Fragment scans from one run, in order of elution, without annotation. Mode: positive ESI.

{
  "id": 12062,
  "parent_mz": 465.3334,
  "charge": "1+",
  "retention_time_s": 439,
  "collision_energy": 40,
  "mass": [112.896, 114.893, 303.059, 335.719, 465.339],
  "h": [11.5, 7.7, 6.5, 3.1, 100.0]
}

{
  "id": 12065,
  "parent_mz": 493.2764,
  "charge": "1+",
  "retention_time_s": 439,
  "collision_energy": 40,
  "mass": [86.097, 112.896, 114.892, 146.836, 184.071, 374.821, 493.277],
  "h": [1.3, 3.2, 1.7, 1.0, 2.2, 1.2, 100.0]
}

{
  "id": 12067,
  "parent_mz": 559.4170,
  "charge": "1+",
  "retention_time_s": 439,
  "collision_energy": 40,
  "mass": [96.056, 163.073, 177.088, 179.104, 193.120, 309.202, 310.207, 325.236, 441.317, 442.326],
  "h": [9.5, 15.3, 100.0, 66.7, 75.4, 63.3, 7.9, 8.1, 51.1, 10.3]
}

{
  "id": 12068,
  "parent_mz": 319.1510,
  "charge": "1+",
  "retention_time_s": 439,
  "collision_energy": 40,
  "mass": [71.084, 98.920, 112.896, 217.275, 256.263, 319.151],
  "h": [1.8, 2.6, 2.3, 3.7, 4.6, 100.0]
}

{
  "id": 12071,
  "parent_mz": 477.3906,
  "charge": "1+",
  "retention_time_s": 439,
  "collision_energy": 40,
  "mass": [53.030, 53.037],
  "h": [100.0, 72.7]
}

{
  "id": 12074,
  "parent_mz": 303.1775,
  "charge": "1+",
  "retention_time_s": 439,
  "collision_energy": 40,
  "mass": [302.310, 303.011, 303.177],
  "h": [0.6, 0.6, 100.0]
}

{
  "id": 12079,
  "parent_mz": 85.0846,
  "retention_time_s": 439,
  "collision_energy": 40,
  "mass": [68.025, 69.070],
  "h": [90.5, 100.0]
}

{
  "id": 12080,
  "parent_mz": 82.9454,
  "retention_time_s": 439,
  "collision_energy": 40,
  "mass": [55.055, 82.945],
  "h": [100.0, 35.2]
}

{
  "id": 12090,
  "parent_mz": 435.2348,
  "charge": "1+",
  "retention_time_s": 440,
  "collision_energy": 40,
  "mass": [112.896, 114.892, 209.132, 210.143, 212.893, 303.089, 435.233],
  "h": [1.5, 1.1, 0.6, 0.6, 1.9, 1.4, 100.0]
}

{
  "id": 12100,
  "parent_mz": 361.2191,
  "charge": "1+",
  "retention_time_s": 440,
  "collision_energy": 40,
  "mass": [361.219, 361.386, 361.429],
  "h": [100.0, 0.7, 0.7]
}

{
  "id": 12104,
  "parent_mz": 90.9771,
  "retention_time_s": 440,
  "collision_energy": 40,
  "mass": [65.039, 73.047],
  "h": [100.0, 13.4]
}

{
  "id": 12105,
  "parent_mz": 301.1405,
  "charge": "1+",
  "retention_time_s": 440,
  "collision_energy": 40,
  "mass": [96.921, 98.920, 114.893, 284.296, 301.143],
  "h": [4.5, 10.0, 3.3, 2.1, 100.0]
}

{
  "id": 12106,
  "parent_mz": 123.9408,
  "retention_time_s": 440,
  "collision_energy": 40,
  "mass": [80.189, 107.454],
  "h": [96.0, 100.0]
}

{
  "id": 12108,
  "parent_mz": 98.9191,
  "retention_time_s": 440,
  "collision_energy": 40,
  "mass": [58.066, 81.070, 98.920],
  "h": [22.5, 17.9, 100.0]
}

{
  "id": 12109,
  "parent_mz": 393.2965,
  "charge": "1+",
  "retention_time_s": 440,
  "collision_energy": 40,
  "mass": [112.895, 134.096, 303.051, 322.252, 323.264, 393.299],
  "h": [1.8, 19.0, 2.2, 3.9, 1.8, 100.0]
}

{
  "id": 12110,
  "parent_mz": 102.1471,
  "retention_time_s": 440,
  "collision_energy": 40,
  "mass": [60.081, 74.097],
  "h": [100.0, 4.3]
}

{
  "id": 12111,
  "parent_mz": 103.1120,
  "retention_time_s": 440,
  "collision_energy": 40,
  "mass": [58.066, 60.081, 61.085],
  "h": [4.8, 100.0, 97.2]
}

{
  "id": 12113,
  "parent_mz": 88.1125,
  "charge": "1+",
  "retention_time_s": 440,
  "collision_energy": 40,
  "mass": [53.003, 55.055, 70.066, 72.045, 88.112],
  "h": [0.6, 1.0, 2.4, 4.0, 100.0]
}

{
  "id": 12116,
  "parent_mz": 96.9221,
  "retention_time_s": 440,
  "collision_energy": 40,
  "mass": [55.018, 55.055, 67.055, 69.045, 69.070, 79.054, 96.922],
  "h": [8.6, 27.7, 12.0, 10.9, 25.0, 28.5, 100.0]
}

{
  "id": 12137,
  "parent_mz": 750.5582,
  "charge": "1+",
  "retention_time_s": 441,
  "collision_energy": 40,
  "mass": [88.112, 387.289],
  "h": [100.0, 8.5]
}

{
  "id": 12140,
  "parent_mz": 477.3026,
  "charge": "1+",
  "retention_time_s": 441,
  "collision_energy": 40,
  "mass": [53.030, 53.036, 112.895, 419.263, 477.301],
  "h": [2.6, 2.3, 0.6, 0.6, 100.0]
}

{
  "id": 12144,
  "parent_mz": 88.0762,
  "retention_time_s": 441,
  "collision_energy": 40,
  "mass": [53.003, 55.055, 70.065, 72.045, 88.076],
  "h": [4.1, 5.6, 12.4, 25.7, 100.0]
}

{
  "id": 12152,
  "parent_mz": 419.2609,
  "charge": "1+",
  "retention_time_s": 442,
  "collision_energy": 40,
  "mass": [418.995, 419.051, 419.261],
  "h": [0.6, 0.5, 100.0]
}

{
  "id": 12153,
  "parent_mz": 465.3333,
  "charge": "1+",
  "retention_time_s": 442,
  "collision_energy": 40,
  "mass": [112.896, 114.893, 119.088, 303.033],
  "h": [100.0, 55.8, 14.7, 26.8]
}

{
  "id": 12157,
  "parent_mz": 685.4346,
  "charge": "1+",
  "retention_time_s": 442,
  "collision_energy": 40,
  "mass": [73.047, 91.058, 96.922, 112.896, 114.893, 149.045, 216.118, 303.047, 359.028, 685.434],
  "h": [4.7, 2.0, 2.0, 3.4, 4.3, 1.8, 2.9, 3.8, 2.0, 100.0]
}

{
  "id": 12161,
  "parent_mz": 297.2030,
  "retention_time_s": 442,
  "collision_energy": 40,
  "mass": [96.922, 138.077, 165.088, 167.104, 179.104, 181.119, 182.123, 239.162, 256.264, 297.203],
  "h": [28.3, 10.5, 28.7, 66.8, 6.0, 100.0, 6.5, 6.2, 14.5, 42.8]
}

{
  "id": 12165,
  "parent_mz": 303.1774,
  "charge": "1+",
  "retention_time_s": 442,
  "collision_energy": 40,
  "mass": [112.896, 303.177],
  "h": [0.5, 100.0]
}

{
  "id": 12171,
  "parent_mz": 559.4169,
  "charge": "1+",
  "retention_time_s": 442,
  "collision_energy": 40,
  "mass": [96.056, 163.072, 177.088, 179.104, 193.119, 303.053, 309.203, 325.234, 441.317, 442.322],
  "h": [8.8, 13.5, 100.0, 67.9, 80.6, 9.4, 59.3, 8.1, 51.5, 7.8]
}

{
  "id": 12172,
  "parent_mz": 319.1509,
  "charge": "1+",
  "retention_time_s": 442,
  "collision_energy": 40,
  "mass": [112.896, 114.893, 256.262, 303.090, 319.151],
  "h": [6.8, 3.5, 4.3, 6.2, 100.0]
}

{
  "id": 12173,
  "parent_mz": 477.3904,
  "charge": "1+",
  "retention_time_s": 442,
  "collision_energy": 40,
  "mass": [53.030, 53.037, 112.896, 212.006, 303.055, 419.265],
  "h": [100.0, 72.0, 29.5, 29.8, 24.9, 23.4]
}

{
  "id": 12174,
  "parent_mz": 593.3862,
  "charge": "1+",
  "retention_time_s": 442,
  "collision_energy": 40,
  "mass": [65.928, 65.935, 96.923, 112.897, 114.892, 139.914, 535.345, 536.347, 593.386],
  "h": [3.1, 2.9, 2.5, 12.5, 6.7, 2.8, 10.9, 3.9, 100.0]
}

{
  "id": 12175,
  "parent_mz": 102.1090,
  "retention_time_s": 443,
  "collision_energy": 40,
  "mass": [60.081],
  "h": [100.0]
}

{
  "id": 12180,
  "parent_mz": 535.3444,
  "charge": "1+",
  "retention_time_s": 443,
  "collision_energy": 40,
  "mass": [73.047, 112.896, 114.894, 149.043, 212.955, 299.061, 303.073, 477.303, 478.312, 535.344],
  "h": [1.1, 1.9, 1.2, 0.6, 1.5, 2.3, 1.4, 2.5, 0.8, 100.0]
}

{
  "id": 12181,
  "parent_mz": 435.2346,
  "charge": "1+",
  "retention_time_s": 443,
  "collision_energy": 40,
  "mass": [80.948, 96.921, 112.896, 114.092, 114.893, 209.135, 215.226, 303.076, 435.232],
  "h": [0.7, 0.8, 3.0, 0.6, 2.1, 1.1, 1.0, 1.2, 100.0]
}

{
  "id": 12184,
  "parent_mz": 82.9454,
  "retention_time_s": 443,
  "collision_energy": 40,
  "mass": [53.039, 55.055, 56.050, 82.945],
  "h": [4.3, 100.0, 4.3, 39.7]
}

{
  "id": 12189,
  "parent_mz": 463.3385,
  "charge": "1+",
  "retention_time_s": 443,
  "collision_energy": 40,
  "mass": [88.113, 96.922, 112.896, 114.894, 337.232, 351.218, 463.338],
  "h": [4.7, 3.1, 29.2, 9.7, 2.4, 2.7, 100.0]
}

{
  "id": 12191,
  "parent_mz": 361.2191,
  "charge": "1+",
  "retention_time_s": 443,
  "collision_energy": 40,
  "mass": [361.219, 361.385, 361.429],
  "h": [100.0, 0.9, 0.7]
}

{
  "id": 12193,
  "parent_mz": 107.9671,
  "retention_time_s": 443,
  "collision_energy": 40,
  "mass": [67.055, 81.070, 93.058],
  "h": [100.0, 27.2, 15.0]
}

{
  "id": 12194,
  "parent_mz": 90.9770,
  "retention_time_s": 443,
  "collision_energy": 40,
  "mass": [51.161, 62.485, 65.039, 80.097],
  "h": [18.4, 18.4, 100.0, 15.0]
}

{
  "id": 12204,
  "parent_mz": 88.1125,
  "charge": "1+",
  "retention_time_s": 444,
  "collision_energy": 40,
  "mass": [53.003, 55.055, 70.066, 72.045, 88.112],
  "h": [0.8, 0.7, 2.7, 4.0, 100.0]
}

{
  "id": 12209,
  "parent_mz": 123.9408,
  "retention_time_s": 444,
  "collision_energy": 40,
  "mass": [80.121, 81.070, 91.524],
  "h": [66.3, 100.0, 57.4]
}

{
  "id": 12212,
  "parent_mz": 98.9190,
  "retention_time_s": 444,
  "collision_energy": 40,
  "mass": [55.055, 58.066, 98.919],
  "h": [21.4, 27.3, 100.0]
}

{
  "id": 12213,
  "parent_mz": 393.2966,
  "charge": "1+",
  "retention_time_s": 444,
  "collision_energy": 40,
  "mass": [112.895, 114.892, 134.096, 322.252, 393.299],
  "h": [2.9, 3.2, 17.3, 2.2, 100.0]
}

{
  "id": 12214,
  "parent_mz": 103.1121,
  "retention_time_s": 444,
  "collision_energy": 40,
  "mass": [58.066, 60.045, 60.081, 61.085, 75.100],
  "h": [4.2, 4.0, 94.3, 100.0, 6.9]
}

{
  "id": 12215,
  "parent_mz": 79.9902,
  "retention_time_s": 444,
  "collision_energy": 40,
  "mass": [53.039],
  "h": [100.0]
}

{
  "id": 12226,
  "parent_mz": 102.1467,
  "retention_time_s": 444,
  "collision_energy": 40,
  "mass": [60.081, 74.097],
  "h": [100.0, 4.7]
}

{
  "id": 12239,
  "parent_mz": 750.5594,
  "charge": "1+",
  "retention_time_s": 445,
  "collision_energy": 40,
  "mass": [88.112, 89.116, 387.284],
  "h": [100.0, 4.2, 4.6]
}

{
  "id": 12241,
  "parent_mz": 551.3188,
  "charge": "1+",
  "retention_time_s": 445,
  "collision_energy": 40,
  "mass": [57.070, 112.896, 114.893, 327.077, 383.138, 387.279, 439.204, 495.264, 496.264, 551.327],
  "h": [13.8, 30.5, 20.1, 38.0, 17.3, 5.2, 11.7, 25.8, 5.8, 100.0]
}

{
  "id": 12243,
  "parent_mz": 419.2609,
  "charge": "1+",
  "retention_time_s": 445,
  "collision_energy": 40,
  "mass": [418.996, 419.261],
  "h": [0.6, 100.0]
}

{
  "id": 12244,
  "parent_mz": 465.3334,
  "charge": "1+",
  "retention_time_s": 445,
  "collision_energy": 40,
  "mass": [112.896, 114.893, 303.074, 394.758, 465.338],
  "h": [30.0, 18.4, 4.8, 2.5, 100.0]
}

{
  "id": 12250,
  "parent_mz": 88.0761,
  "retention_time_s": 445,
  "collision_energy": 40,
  "mass": [55.055, 70.065, 72.045, 88.076],
  "h": [5.6, 13.7, 21.8, 100.0]
}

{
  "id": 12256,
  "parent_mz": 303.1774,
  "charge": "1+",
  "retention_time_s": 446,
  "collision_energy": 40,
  "mass": [112.896, 303.177],
  "h": [1.1, 100.0]
}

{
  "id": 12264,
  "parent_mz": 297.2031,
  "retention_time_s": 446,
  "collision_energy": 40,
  "mass": [96.922, 112.895, 138.077, 165.088, 167.104, 179.104, 181.119, 182.120, 256.262, 297.203],
  "h": [37.6, 5.7, 9.2, 29.0, 64.6, 6.1, 100.0, 5.3, 18.4, 40.5]
}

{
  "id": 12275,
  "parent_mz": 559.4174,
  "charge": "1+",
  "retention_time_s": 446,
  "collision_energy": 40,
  "mass": [96.057, 112.896, 114.894, 163.072, 177.088, 179.104, 193.119, 214.233, 309.203, 441.318],
  "h": [11.1, 15.0, 9.0, 15.1, 100.0, 71.5, 80.6, 8.3, 66.4, 42.7]
}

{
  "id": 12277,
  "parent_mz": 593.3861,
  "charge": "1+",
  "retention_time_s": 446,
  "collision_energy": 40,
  "mass": [65.928, 96.921, 112.896, 114.893, 139.915, 212.152, 302.998, 303.072, 535.347, 593.384],
  "h": [3.9, 2.9, 22.9, 9.8, 6.2, 8.5, 4.1, 11.0, 8.1, 100.0]
}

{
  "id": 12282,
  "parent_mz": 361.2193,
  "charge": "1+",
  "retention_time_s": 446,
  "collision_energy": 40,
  "mass": [361.219, 361.387, 361.432],
  "h": [100.0, 0.7, 0.6]
}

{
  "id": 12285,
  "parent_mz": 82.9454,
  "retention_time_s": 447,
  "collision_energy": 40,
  "mass": [53.003, 55.055, 82.945],
  "h": [5.7, 100.0, 35.4]
}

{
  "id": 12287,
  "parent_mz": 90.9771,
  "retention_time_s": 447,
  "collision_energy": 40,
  "mass": [65.039, 84.803],
  "h": [100.0, 12.7]
}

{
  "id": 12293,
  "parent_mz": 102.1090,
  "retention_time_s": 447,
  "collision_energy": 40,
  "mass": [60.045, 60.081, 74.097],
  "h": [4.2, 100.0, 4.4]
}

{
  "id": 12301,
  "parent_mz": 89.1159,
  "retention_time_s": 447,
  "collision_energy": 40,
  "mass": [72.045, 72.081, 89.116],
  "h": [100.0, 11.5, 88.1]
}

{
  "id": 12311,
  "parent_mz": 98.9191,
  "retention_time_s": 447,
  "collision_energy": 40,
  "mass": [58.030, 58.066, 98.919],
  "h": [23.6, 26.3, 100.0]
}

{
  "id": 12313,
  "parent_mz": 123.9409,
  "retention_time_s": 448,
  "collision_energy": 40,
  "mass": [55.055, 81.070],
  "h": [45.0, 100.0]
}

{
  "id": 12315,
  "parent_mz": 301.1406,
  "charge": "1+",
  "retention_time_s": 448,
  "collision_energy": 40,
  "mass": [96.922, 98.919, 109.981, 112.896, 114.893, 139.912, 301.143],
  "h": [6.3, 13.0, 1.9, 2.7, 4.9, 2.3, 100.0]
}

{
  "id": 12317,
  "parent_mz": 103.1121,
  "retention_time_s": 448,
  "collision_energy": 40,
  "mass": [58.066, 60.081, 61.078, 61.085, 75.101],
  "h": [6.3, 100.0, 12.7, 92.6, 4.3]
}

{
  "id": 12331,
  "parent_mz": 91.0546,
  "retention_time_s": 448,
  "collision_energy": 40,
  "mass": [50.742, 65.039, 73.048, 87.378, 91.055],
  "h": [1.8, 17.0, 2.4, 1.4, 100.0]
}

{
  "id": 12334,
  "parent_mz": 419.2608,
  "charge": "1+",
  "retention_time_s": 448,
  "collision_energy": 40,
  "mass": [418.994, 419.051, 419.261],
  "h": [0.5, 0.7, 100.0]
}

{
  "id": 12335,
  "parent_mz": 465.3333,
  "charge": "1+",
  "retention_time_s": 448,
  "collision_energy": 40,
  "mass": [98.920, 112.896, 114.893, 303.050, 463.041, 465.338],
  "h": [3.4, 34.6, 21.1, 8.5, 2.8, 100.0]
}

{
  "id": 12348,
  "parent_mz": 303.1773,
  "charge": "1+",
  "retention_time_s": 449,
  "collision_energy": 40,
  "mass": [112.896, 303.177],
  "h": [0.7, 100.0]
}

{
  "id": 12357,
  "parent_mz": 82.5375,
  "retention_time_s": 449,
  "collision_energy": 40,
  "mass": [55.055, 62.024, 71.030],
  "h": [100.0, 11.0, 23.5]
}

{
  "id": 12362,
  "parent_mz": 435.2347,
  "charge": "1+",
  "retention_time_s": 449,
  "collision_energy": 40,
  "mass": [86.096, 112.896, 114.893, 125.000, 134.045, 139.914, 192.171, 193.075, 209.138, 435.234],
  "h": [1.0, 2.9, 1.1, 0.7, 0.6, 0.8, 0.6, 0.5, 0.5, 100.0]
}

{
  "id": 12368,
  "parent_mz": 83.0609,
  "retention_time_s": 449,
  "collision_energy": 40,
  "mass": [53.003, 55.055, 62.024, 63.023, 71.030, 72.028],
  "h": [6.0, 100.0, 22.7, 4.3, 57.3, 9.6]
}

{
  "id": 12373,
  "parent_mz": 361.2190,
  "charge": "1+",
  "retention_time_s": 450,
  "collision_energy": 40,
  "mass": [361.219, 361.387, 361.432],
  "h": [100.0, 0.6, 0.6]
}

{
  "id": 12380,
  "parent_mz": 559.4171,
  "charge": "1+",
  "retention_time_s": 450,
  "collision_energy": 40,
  "mass": [96.056, 163.072, 177.088, 179.104, 193.119, 214.914, 303.053, 309.203, 441.319, 442.319],
  "h": [8.5, 17.1, 100.0, 67.9, 73.1, 9.4, 9.2, 67.1, 54.8, 9.6]
}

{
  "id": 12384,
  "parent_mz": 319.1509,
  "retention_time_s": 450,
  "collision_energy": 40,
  "mass": [80.115, 235.973, 256.258, 278.018, 295.214, 296.215, 302.237, 313.230, 314.230, 319.151],
  "h": [4.9, 12.8, 4.7, 7.5, 9.0, 12.8, 5.8, 6.9, 5.3, 100.0]
}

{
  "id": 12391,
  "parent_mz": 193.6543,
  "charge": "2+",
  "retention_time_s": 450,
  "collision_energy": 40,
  "mass": [55.055, 114.576, 121.584, 161.126, 161.633, 170.638, 171.139, 171.638, 179.643, 180.145],
  "h": [12.2, 10.2, 10.1, 8.6, 17.1, 100.0, 30.0, 18.0, 35.3, 11.7]
}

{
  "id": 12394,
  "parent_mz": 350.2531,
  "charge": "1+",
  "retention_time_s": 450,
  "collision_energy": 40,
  "mass": [302.233, 304.247, 320.242, 321.245, 322.257, 323.260, 332.239, 340.269, 341.272, 350.253],
  "h": [6.3, 8.9, 25.5, 6.8, 78.2, 18.5, 5.4, 38.0, 8.5, 100.0]
}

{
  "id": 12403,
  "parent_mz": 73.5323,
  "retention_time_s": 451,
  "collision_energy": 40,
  "mass": [55.055, 56.050, 62.024, 62.525, 71.030, 71.530, 72.028],
  "h": [6.3, 9.0, 44.1, 6.0, 100.0, 14.6, 12.2]
}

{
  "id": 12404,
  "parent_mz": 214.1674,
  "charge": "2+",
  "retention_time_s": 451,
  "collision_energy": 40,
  "mass": [55.055, 121.584, 161.633, 170.638, 171.139, 171.638, 179.643, 180.145, 182.146, 208.954],
  "h": [7.6, 9.4, 19.5, 100.0, 30.4, 16.8, 31.8, 9.6, 9.8, 10.1]
}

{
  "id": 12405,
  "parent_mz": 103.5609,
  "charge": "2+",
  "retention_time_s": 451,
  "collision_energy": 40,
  "mass": [60.081, 61.085, 62.024, 71.030, 71.530, 72.028, 80.035, 82.014, 100.025, 101.026],
  "h": [15.5, 13.8, 39.9, 100.0, 20.1, 13.5, 9.9, 32.9, 36.2, 6.6]
}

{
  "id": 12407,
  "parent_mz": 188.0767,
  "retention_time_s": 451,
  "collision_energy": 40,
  "mass": [68.983, 86.993, 105.003, 105.981, 122.994, 123.991, 128.019, 146.010, 147.009, 147.050],
  "h": [51.3, 100.0, 75.6, 7.4, 15.2, 13.6, 8.3, 8.8, 9.6, 38.5]
}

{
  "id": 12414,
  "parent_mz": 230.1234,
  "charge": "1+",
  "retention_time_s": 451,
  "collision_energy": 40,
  "mass": [68.983, 86.993, 105.003, 110.009, 123.991, 128.019, 147.008, 147.050, 165.061, 170.065],
  "h": [62.6, 100.0, 59.9, 24.4, 21.0, 60.2, 31.9, 91.7, 15.0, 17.7]
}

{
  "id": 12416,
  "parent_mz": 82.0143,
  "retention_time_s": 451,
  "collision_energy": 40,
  "mass": [55.055, 62.024, 71.030, 82.014],
  "h": [24.8, 42.8, 100.0, 13.5]
}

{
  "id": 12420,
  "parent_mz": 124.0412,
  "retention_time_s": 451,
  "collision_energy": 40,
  "mass": [82.014, 83.015, 84.012, 100.025, 101.026, 102.022, 119.019, 119.036, 120.033, 124.039],
  "h": [16.5, 63.3, 67.8, 19.0, 100.0, 100.0, 4.8, 12.0, 18.6, 4.5]
}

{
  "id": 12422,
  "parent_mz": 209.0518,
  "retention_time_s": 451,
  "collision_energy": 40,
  "mass": [85.973, 103.983, 121.993, 126.999, 145.009, 146.010, 149.023, 163.020, 168.025],
  "h": [13.4, 19.7, 14.4, 16.5, 100.0, 12.7, 7.5, 22.4, 9.4]
}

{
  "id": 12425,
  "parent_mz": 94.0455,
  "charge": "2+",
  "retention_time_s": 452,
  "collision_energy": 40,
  "mass": [62.024, 62.525, 63.023, 71.030, 71.530, 72.028, 82.014, 100.025],
  "h": [69.3, 12.5, 9.0, 100.0, 19.0, 14.1, 14.3, 8.3]
}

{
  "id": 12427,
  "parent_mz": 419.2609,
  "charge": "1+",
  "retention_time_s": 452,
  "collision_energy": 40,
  "mass": [180.915, 198.926, 199.928, 200.923, 240.973, 242.970, 335.876, 354.908, 378.285, 419.261],
  "h": [2.2, 8.5, 3.0, 7.8, 4.4, 3.6, 2.2, 5.7, 2.1, 100.0]
}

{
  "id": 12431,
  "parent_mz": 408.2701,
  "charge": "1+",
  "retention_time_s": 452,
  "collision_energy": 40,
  "mass": [320.243, 322.259, 323.260, 340.269, 341.272, 350.293, 367.244, 368.244, 385.254, 386.261],
  "h": [23.1, 65.2, 17.9, 29.2, 8.6, 19.0, 100.0, 39.0, 47.3, 27.0]
}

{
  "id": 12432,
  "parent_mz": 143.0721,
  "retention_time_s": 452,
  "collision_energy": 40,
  "mass": [60.951, 60.996, 61.952, 101.977, 102.978, 119.988, 120.989, 137.998],
  "h": [61.0, 4.3, 5.7, 46.2, 5.1, 100.0, 12.1, 30.3]
}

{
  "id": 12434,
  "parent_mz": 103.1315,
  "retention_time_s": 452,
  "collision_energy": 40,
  "mass": [60.081, 61.085, 62.024, 71.030, 80.035, 82.014, 83.015, 100.025, 101.026, 103.132],
  "h": [5.4, 6.3, 40.9, 100.0, 9.2, 38.6, 4.6, 37.9, 5.3, 16.3]
}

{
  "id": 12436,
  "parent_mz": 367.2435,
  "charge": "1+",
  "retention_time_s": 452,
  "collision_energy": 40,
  "mass": [208.954, 304.247, 320.243, 321.245, 322.258, 323.260, 340.269, 341.272, 350.295, 367.243],
  "h": [13.9, 6.8, 22.3, 6.5, 75.1, 19.3, 32.8, 8.1, 9.4, 100.0]
}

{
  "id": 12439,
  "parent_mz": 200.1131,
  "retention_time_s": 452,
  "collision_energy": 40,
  "mass": [58.954, 76.964, 99.980, 117.991, 136.001, 137.022, 141.006, 155.032, 160.037, 178.048],
  "h": [26.0, 55.6, 59.5, 100.0, 29.6, 22.8, 10.2, 16.2, 15.9, 10.1]
}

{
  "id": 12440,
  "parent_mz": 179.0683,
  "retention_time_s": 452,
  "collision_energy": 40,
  "mass": [58.954, 76.964, 77.965, 78.962, 94.975, 115.011, 119.988, 137.022, 137.999, 155.033],
  "h": [24.6, 100.0, 19.1, 29.1, 20.5, 22.9, 31.6, 22.0, 19.8, 19.7]
}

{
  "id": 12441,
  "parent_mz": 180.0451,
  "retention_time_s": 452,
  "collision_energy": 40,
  "mass": [60.951, 77.965, 78.962, 96.972, 101.977, 117.040, 119.988, 137.999, 139.019, 157.030],
  "h": [28.7, 18.3, 100.0, 18.7, 23.4, 36.1, 49.0, 28.5, 27.6, 26.7]
}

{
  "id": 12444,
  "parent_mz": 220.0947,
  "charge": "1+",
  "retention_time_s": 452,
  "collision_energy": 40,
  "mass": [58.954, 76.964, 94.975, 99.980, 117.991, 136.001, 137.022, 155.032, 160.037, 178.048],
  "h": [24.8, 100.0, 15.8, 31.3, 56.6, 16.6, 49.9, 38.5, 23.8, 16.8]
}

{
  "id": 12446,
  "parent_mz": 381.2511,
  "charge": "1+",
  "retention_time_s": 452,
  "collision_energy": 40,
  "mass": [302.233, 304.248, 320.243, 321.246, 322.259, 323.261, 340.214, 341.217, 358.235, 359.237],
  "h": [10.2, 11.8, 29.7, 8.3, 100.0, 23.8, 83.0, 21.7, 79.4, 21.5]
}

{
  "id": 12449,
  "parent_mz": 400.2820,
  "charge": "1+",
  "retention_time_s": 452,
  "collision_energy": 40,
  "mass": [198.926, 200.923, 304.248, 320.243, 322.259, 323.261, 340.214, 341.217, 358.235, 359.238],
  "h": [24.8, 24.8, 14.3, 33.8, 100.0, 32.4, 87.7, 27.1, 91.2, 31.5]
}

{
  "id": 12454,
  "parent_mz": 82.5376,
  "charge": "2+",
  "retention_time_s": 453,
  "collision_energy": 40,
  "mass": [55.055, 62.024, 62.525, 63.023, 71.030, 71.530, 72.028, 100.025],
  "h": [15.8, 51.2, 8.9, 5.4, 100.0, 17.0, 12.0, 9.7]
}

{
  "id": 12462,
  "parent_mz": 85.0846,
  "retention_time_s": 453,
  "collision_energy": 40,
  "mass": [50.482, 58.065, 69.747, 80.104],
  "h": [63.8, 100.0, 65.1, 72.9]
}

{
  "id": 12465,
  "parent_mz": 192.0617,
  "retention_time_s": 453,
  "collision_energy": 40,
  "mass": [68.983, 82.014, 86.993, 100.025, 110.009, 128.019, 129.021, 146.030, 161.127, 182.957],
  "h": [31.3, 26.1, 15.8, 15.6, 47.2, 100.0, 13.7, 7.5, 7.0, 10.2]
}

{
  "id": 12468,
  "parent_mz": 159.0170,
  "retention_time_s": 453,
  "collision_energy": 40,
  "mass": [58.954, 76.964, 94.975, 99.029, 99.980, 117.040, 117.991, 136.001, 137.021, 155.033],
  "h": [51.4, 95.2, 18.8, 6.8, 59.1, 14.6, 100.0, 30.1, 8.8, 5.8]
}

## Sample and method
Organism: Homo sapiens
Mass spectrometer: Thermo Q Exactive HF-X Orbitrap
Study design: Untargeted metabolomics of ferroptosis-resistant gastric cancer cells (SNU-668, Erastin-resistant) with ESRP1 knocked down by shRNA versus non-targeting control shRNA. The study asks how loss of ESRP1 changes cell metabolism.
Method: positive ion mode
Strain: SNU-668 Erastin-resistant
Genotype: ESRP1 knockdown (shRNA)
Material: gastric cancer cells
This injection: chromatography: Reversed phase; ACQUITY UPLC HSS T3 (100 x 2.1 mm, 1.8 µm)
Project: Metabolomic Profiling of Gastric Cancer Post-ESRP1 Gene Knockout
